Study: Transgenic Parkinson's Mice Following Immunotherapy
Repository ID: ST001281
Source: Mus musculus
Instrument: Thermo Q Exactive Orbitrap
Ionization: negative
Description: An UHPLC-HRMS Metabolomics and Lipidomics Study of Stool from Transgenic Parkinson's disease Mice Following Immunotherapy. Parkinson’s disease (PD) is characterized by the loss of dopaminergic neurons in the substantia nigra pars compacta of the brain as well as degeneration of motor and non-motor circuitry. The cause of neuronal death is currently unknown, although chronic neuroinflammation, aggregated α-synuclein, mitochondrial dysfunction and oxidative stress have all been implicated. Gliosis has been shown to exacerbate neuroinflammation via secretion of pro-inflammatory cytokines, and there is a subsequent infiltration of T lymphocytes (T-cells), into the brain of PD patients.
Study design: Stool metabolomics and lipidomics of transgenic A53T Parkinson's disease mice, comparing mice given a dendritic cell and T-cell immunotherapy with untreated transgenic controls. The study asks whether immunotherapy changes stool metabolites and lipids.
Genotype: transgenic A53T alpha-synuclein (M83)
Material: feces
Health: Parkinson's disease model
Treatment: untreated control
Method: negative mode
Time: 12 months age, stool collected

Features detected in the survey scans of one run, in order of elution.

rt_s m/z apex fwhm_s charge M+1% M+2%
480 746.514 1.4e4 3 - - -
480 656.146 1.3e4 6 - - -
481 384.998 2.1e4 5 - - -
481 597.846 1.5e4 29 - - -
481 713.203 1.6e4 37 - - -
481 1352.734 1.5e4 7 - - -
481 231.932 1.3e4 40 - - -
482 763.178 1.4e4 21 - - -
482 443.898 1.2e4 11 - - -
482 810.567 2.9e4 5 1 59 -
483 1013.812 1.5e4 16 - - -
483 714.508 1.4e4 4 - - -
483 520.877 3.9e4 8 - - -
483 248.939 2.6e4 55 - - -
483 248.985 2.2e4 14 - - -
483 666.494 1.9e4 5 - - -
483 384.983 1.8e4 14 - - -
483 659.893 1.6e4 15 - - -
483 520.986 1.5e4 9 - - -
483 1602.693 1.3e4 3 - - -
483 248.922 3.5e4 4 - - -
483 520.787 2.0e4 4 - - -
483 786.529 1.8e4 5 - - -
483 908.778 1.7e4 2 - - -
483 715.846 1.5e4 16 - - -
483 756.094 1.4e4 15 - - -
483 1394.717 1.3e4 2 - - -
483 1124.768 1.2e4 6 - - -
484 477.395 1.3e4 3 - - -
484 318.980 1.3e4 26 - - -
484 676.493 1.4e4 4 - - -
485 792.800 1.9e4 17 - - -
485 382.912 1.6e4 14 - - -
485 1366.714 1.5e4 12 - - -
485 248.927 3.1e4 3 - - -
485 384.871 2.1e4 4 - - -
485 1224.720 1.3e4 8 - - -
485 249.015 1.4e4 2 - - -
485 226.993 1.3e4 29 - - -
485 644.127 1.2e4 22 - - -
486 668.441 1.6e4 5 - - -
486 810.806 2.9e4 8 1 44 72
486 670.441 2.6e4 5 - - -
486 814.806 1.3e4 7 - - -
486 795.140 1.2e4 3 - - -
487 732.793 3.8e4 7 - - -
487 1052.777 2.7e4 15 - - -
487 404.881 1.7e4 26 - - -
487 678.832 1.6e4 13 - - -
487 1078.787 1.5e4 8 - - -
487 1210.744 1.3e4 7 - - -
487 917.804 1.3e4 5 - - -
487 806.600 3.8e4 5 1 55 -
487 952.770 2.5e4 15 - - -
487 1188.753 1.6e4 21 - - -
487 848.814 1.6e4 7 - - -
487 723.802 1.5e4 10 - - -
487 424.988 1.4e4 18 - - -
488 669.437 7.0e4 6 - - -
488 736.789 2.5e4 7 - - -
488 687.543 2.0e4 7 - - -
488 809.808 1.9e4 7 - - -
488 771.868 1.6e4 14 1 73 -
488 1072.768 1.3e4 3 - - -
488 734.791 3.6e4 8 - - -
488 937.795 2.4e4 10 - - -
488 1088.745 2.0e4 8 - - -
488 940.792 1.8e4 28 - - -
488 636.890 1.6e4 15 - - -
488 936.795 1.5e4 25 - - -
488 1126.781 1.5e4 15 - - -
488 601.451 1.4e4 4 - - -
488 671.839 1.4e4 8 - - -
488 654.890 1.3e4 5 - - -
488 484.861 2.3e4 29 - - -
488 800.823 2.1e4 7 - - -
488 816.797 2.0e4 21 - - -
488 805.816 1.4e4 3 - - -
489 614.537 1.2e4 5 - - -
489 249.004 3.6e4 7 - - -
489 248.933 2.0e4 9 - - -
489 1060.798 1.5e4 13 - - -
490 682.525 2.7e4 7 - - -
490 1100.781 1.5e4 32 - - -
490 540.903 1.2e4 6 - - -
490 893.576 3.4e4 6 1 50 -
490 742.078 1.3e4 17 - - -
490 635.498 3.8e4 7 1 49 -
490 1094.241 2.6e4 6 - - -
490 1093.242 2.1e4 6 - - -
490 1096.238 1.3e4 5 - - -
491 1608.708 1.9e4 5 - - -
491 867.561 1.6e4 5 - - -
491 809.842 1.4e4 17 - - -
491 722.514 6.3e4 6 - - -
492 1095.241 1.9e4 6 - - -
492 705.509 2.5e4 5 - - -
492 248.993 1.4e4 3 - - -
493 731.524 2.9e4 7 - - -
493 723.518 2.8e4 5 - - -
493 520.877 2.7e4 8 - - -
493 1032.791 1.3e4 3 - - -
493 273.827 1.3e4 21 - - -
494 748.529 3.2e4 6 1 48 -
494 385.006 2.8e4 7 - - -
494 521.021 2.1e4 6 - - -
494 280.898 1.9e4 25 - - -
494 690.107 1.4e4 16 - - -
494 756.095 1.3e4 5 - - -
495 213.918 2.8e4 285 - - -
495 824.627 2.3e4 11 1 59 -
495 623.180 1.3e4 14 - - -
496 713.558 6.5e4 5 1 53 -
496 629.043 1.5e4 20 - - -
496 605.166 1.4e4 14 - - -
497 248.927 2.2e4 13 - - -
497 723.802 1.7e4 4 - - -
497 598.816 6.1e4 7 1 24 67
497 734.791 5.3e4 5 1 22 74
497 647.056 1.4e4 25 - - -
498 702.545 6.9e4 6 1 42 -
498 732.793 5.6e4 5 - - -
498 810.809 4.8e4 5 1 31 58
498 678.831 2.1e4 6 - - -
498 520.785 1.8e4 7 - - -
498 286.027 1.7e4 45 - - -
498 577.134 1.3e4 14 - - -
498 669.842 3.5e4 6 - - -
498 814.807 2.2e4 4 - - -
498 631.041 1.7e4 24 - - -
498 805.816 1.6e4 4 - - -
499 379.269 1.4e4 5 - - -
499 653.143 1.3e4 11 - - -
499 587.157 1.2e4 12 - - -
499 535.087 1.3e4 15 - - -
499 559.124 1.3e4 9 - - -
499 593.087 1.3e4 10 - - -
499 1195.774 1.2e4 4 - - -
500 248.993 2.3e4 5 - - -
500 384.997 1.7e4 4 - - -
500 621.118 1.3e4 12 - - -
500 533.089 1.5e4 15 - - -
500 593.148 1.3e4 12 - - -
501 660.141 1.4e4 20 - - -
501 686.176 1.2e4 6 - - -
501 728.560 3.3e4 6 1 47 -
501 249.015 1.5e4 5 - - -
501 632.109 1.3e4 9 - - -
501 778.560 1.5e4 6 - - -
501 638.040 1.4e4 24 - - -
502 385.006 1.9e4 4 - - -
502 521.021 1.4e4 4 - - -
502 248.913 1.4e4 8 - - -
502 655.532 1.6e4 9 - - -
502 787.551 1.4e4 9 - - -
503 385.021 2.1e4 8 - - -
503 248.985 1.7e4 10 - - -
503 384.983 1.3e4 10 - - -
503 605.071 1.2e4 16 - - -
503 805.580 2.2e4 9 - - -
504 830.591 3.8e4 14 1 58 -
504 521.044 1.7e4 9 - - -
504 804.577 4.2e4 8 - - -
504 316.874 1.4e4 22 - - -
505 854.592 1.5e4 7 - - -
505 697.092 1.6e4 41 - - -
506 736.574 2.7e4 8 - - -
506 384.852 2.3e4 3 - - -
506 520.779 2.0e4 3 - - -
506 866.794 1.3e4 13 - - -
507 249.000 4.2e4 4 - - -
507 385.012 3.1e4 5 - - -
507 521.030 2.6e4 2 - - -
507 248.924 2.5e4 3 - - -
507 773.501 2.5e4 5 - - -
507 249.016 1.8e4 3 - - -
507 227.012 1.5e4 7 - - -
507 710.558 1.3e4 4 - - -
507 730.060 1.3e4 11 - - -
508 248.935 2.1e4 8 - - -
508 599.871 1.5e4 7 - - -
508 384.887 1.5e4 8 - - -
508 691.419 2.3e4 6 - - -
508 846.551 1.4e4 5 - - -
509 384.915 5.3e4 72 - - -
509 1473.737 1.3e4 6 - - -
509 520.877 5.5e4 13 - - -
509 248.994 2.8e4 4 - - -
509 1158.737 2.0e4 6 - - -
509 1126.781 1.8e4 28 - - -
510 734.829 1.9e4 59 - - -
510 732.535 1.9e4 6 - - -
510 1202.790 1.7e4 30 - - -
510 703.023 1.3e4 23 - - -
510 1054.781 1.3e4 8 - - -
510 1059.797 6.6e4 10 - - -
510 248.920 5.7e4 7 - - -
510 702.876 4.8e4 13 - - -
510 384.857 4.2e4 9 - - -
510 650.349 2.4e4 4 - - -
510 1188.752 2.3e4 20 - - -
510 838.850 2.1e4 74 - - -
510 404.881 2.1e4 9 - - -
510 226.942 1.9e4 20 - - -
510 577.426 1.8e4 3 - - -
510 805.814 1.7e4 5 1 81 -
510 597.847 1.7e4 21 - - -
510 1210.744 1.3e4 4 - - -
510 848.814 1.3e4 5 - - -
510 734.790 6.0e4 6 - - -
510 249.003 5.1e4 5 - - -
510 385.017 4.1e4 5 - - -
510 723.803 2.5e4 9 1 55 -
510 527.871 1.7e4 16 - - -
510 204.958 1.7e4 6 - - -
510 811.809 1.7e4 7 - - -
510 1013.811 1.6e4 116 - - -
510 227.015 1.4e4 2 - - -
511 598.516 5.3e4 5 1 37 -
511 286.027 1.9e4 9 - - -
511 598.853 1.8e4 20 - - -
511 772.864 1.8e4 8 - - -
511 709.364 1.6e4 14 - - -
511 452.849 1.6e4 5 - - -
511 424.987 1.5e4 24 - - -
511 866.794 1.4e4 3 - - -
511 745.008 1.4e4 11 - - -
511 210.884 1.3e4 14 - - -
511 736.789 3.6e4 7 - - -
511 924.823 2.8e4 12 - - -
511 594.504 2.5e4 4 - - -
511 814.804 2.4e4 6 - - -
511 615.092 2.0e4 27 - - -
511 912.790 1.6e4 23 - - -
511 791.049 1.5e4 6 - - -
511 1236.754 1.5e4 10 - - -
511 1716.041 1.5e4 7 - - -
511 650.924 1.4e4 5 - - -
511 292.164 1.3e4 8 - - -
511 505.011 1.3e4 4 - - -
511 273.827 1.3e4 10 - - -
511 1602.692 1.2e4 8 - - -
512 742.540 5.7e4 7 1 42 -
512 731.532 4.4e4 6 - - -
512 410.935 2.5e4 24 - - -
512 636.889 2.5e4 8 - - -
512 248.994 1.9e4 2 - - -
512 1196.769 1.8e4 5 - - -
512 799.519 1.6e4 5 - - -
512 588.824 1.6e4 15 - - -
512 930.840 5.3e4 35 - - -
512 1080.783 4.4e4 227 - - -
512 384.902 3.4e4 61 - - -
512 315.877 1.6e4 2 - - -
512 275.824 1.4e4 8 - - -
512 788.545 6.4e4 6 1 51 -
512 885.509 2.3e4 6 - - -
512 650.590 1.8e4 6 - - -
512 816.797 1.7e4 29 - - -
512 537.886 1.7e4 21 - - -
512 1224.721 1.6e4 5 - - -
512 271.228 1.4e4 33 - - -
512 390.892 1.4e4 32 - - -
512 648.853 1.4e4 6 - - -
512 699.187 1.3e4 11 - - -
513 716.524 3.3e4 8 1 51 -
513 766.540 2.2e4 5 - - -
513 795.868 1.7e4 21 - - -
513 817.522 1.4e4 6 - - -
513 1074.766 2.6e4 13 - - -
513 1060.796 2.0e4 19 - - -
513 659.892 1.9e4 9 - - -
513 540.903 1.5e4 50 - - -
513 945.816 1.5e4 10 - - -
513 671.839 1.3e4 4 - - -
513 647.056 1.2e4 5 - - -
513 988.793 2.3e4 35 - - -
513 851.823 1.5e4 3 - - -
513 886.512 1.5e4 3 - - -
514 1466.719 2.9e4 34 - - -
514 351.843 1.7e4 17 - - -
514 974.824 1.4e4 6 - - -
514 1021.483 1.4e4 3 - - -
514 1036.760 1.4e4 3 - - -
515 248.931 2.2e4 8 - - -
515 232.987 1.8e4 32 - - -
515 876.824 1.4e4 3 - - -
515 248.420 1.2e4 5 - - -
516 249.012 1.7e4 4 - - -
516 802.598 1.5e4 6 - - -
516 1744.683 1.4e4 3 - - -
516 697.093 1.3e4 14 - - -
516 775.550 2.0e4 7 - - -
516 801.566 1.6e4 5 - - -
517 746.572 1.7e4 4 - - -
518 248.992 2.5e4 5 - - -
518 318.980 1.2e4 4 - - -
519 249.000 4.6e4 5 - - -
519 385.011 3.4e4 4 - - -
519 521.030 3.4e4 4 - - -
519 384.848 2.0e4 3 - - -
519 520.799 3.9e4 12 - - -
519 248.924 3.5e4 10 - - -
519 384.866 2.7e4 10 - - -
519 942.811 1.6e4 5 - - -
519 783.563 1.6e4 12 - - -
519 862.581 1.9e4 7 - - -
519 382.911 1.8e4 13 - - -
519 569.048 1.6e4 22 - - -
519 1124.766 1.3e4 9 - - -
520 248.916 4.0e4 3 - - -
520 671.838 2.1e4 7 - - -
520 656.777 1.4e4 2 - - -
520 912.790 1.4e4 8 - - -
520 620.904 4.8e4 58 - - -
520 990.806 3.9e4 24 - - -
520 1122.770 3.3e4 226 - - -
520 526.868 3.2e4 68 - - -
520 1195.772 3.2e4 22 - - -
520 1167.261 2.0e4 5 1 110 -
520 611.096 1.9e4 17 - - -
520 715.847 1.8e4 19 - - -
520 676.879 1.7e4 16 - - -
520 851.822 1.5e4 14 - - -
520 1073.768 1.3e4 3 - - -
520 792.919 1.2e4 3 - - -
520 535.863 1.2e4 5 - - -
521 368.962 4.9e4 64 - - -
521 804.816 4.4e4 8 - - -
521 676.833 4.3e4 8 1 27 -
521 640.912 4.3e4 29 - - -
521 937.794 3.0e4 9 - - -
521 814.807 2.1e4 6 - - -
521 792.784 2.0e4 55 - - -
521 542.855 2.0e4 24 - - -
521 316.874 1.5e4 13 - - -
521 384.879 1.5e4 2 - - -
521 520.822 1.5e4 5 - - -
521 750.862 1.4e4 5 - - -
521 288.900 1.3e4 19 - - -
521 546.929 1.3e4 5 - - -
521 463.895 1.3e4 9 - - -
521 426.923 4.7e4 199 - - -
521 500.912 4.2e4 20 - - -
521 613.516 3.5e4 6 - - -
521 520.846 2.3e4 14 - - -
521 772.864 2.0e4 8 - - -
521 384.895 2.0e4 30 - - -
521 520.985 1.9e4 4 - - -
521 384.983 1.7e4 2 - - -
521 1210.744 1.6e4 14 - - -
521 533.089 1.3e4 12 - - -
521 504.865 1.3e4 13 - - -
521 654.862 6.3e4 8 - - -
521 1052.776 3.5e4 20 - - -
521 675.530 3.3e4 14 - - -
521 394.889 3.2e4 8 - - -
521 906.841 2.6e4 9 - - -
521 600.853 2.4e4 7 - - -
521 809.808 2.0e4 9 - - -
521 936.794 1.8e4 9 - - -
521 298.957 1.7e4 102 - - -
521 367.907 1.7e4 140 - - -
521 800.821 1.7e4 8 - - -
521 712.839 1.5e4 19 - - -
521 583.884 1.4e4 3 - - -
521 636.042 1.4e4 16 - - -
521 876.823 1.3e4 27 - - -
521 954.773 1.3e4 4 - - -
522 534.861 7.0e4 9 - - -
522 810.807 5.0e4 7 1 31 -
522 398.886 4.1e4 7 - - -
522 776.886 3.3e4 13 - - -
522 756.879 2.6e4 21 - - -
522 678.831 2.3e4 6 - - -
522 908.777 1.7e4 6 - - -
522 788.582 1.6e4 4 - - -
522 846.800 1.4e4 11 - - -
522 803.824 1.3e4 7 - - -
522 315.877 1.3e4 15 - - -
522 536.861 1.2e4 3 - - -
522 499.918 6.0e4 9 - - -
522 788.848 5.5e4 9 - - -
522 710.503 5.1e4 6 1 59 -
522 1094.763 4.0e4 14 - - -
522 790.835 3.4e4 9 - - -
522 952.770 2.5e4 14 - - -
522 792.800 2.5e4 12 - - -
522 690.510 2.3e4 6 - - -
522 1169.258 2.2e4 5 - - -
522 940.792 2.0e4 24 - - -
522 848.814 1.8e4 5 - - -
522 672.834 1.8e4 7 - - -
522 1366.713 1.8e4 11 - - -
522 772.802 1.8e4 47 - - -
522 1078.785 1.6e4 18 - - -
522 806.838 1.5e4 10 - - -
522 1072.767 1.5e4 6 - - -
522 1032.792 1.4e4 6 - - -
522 1054.782 1.3e4 22 - - -
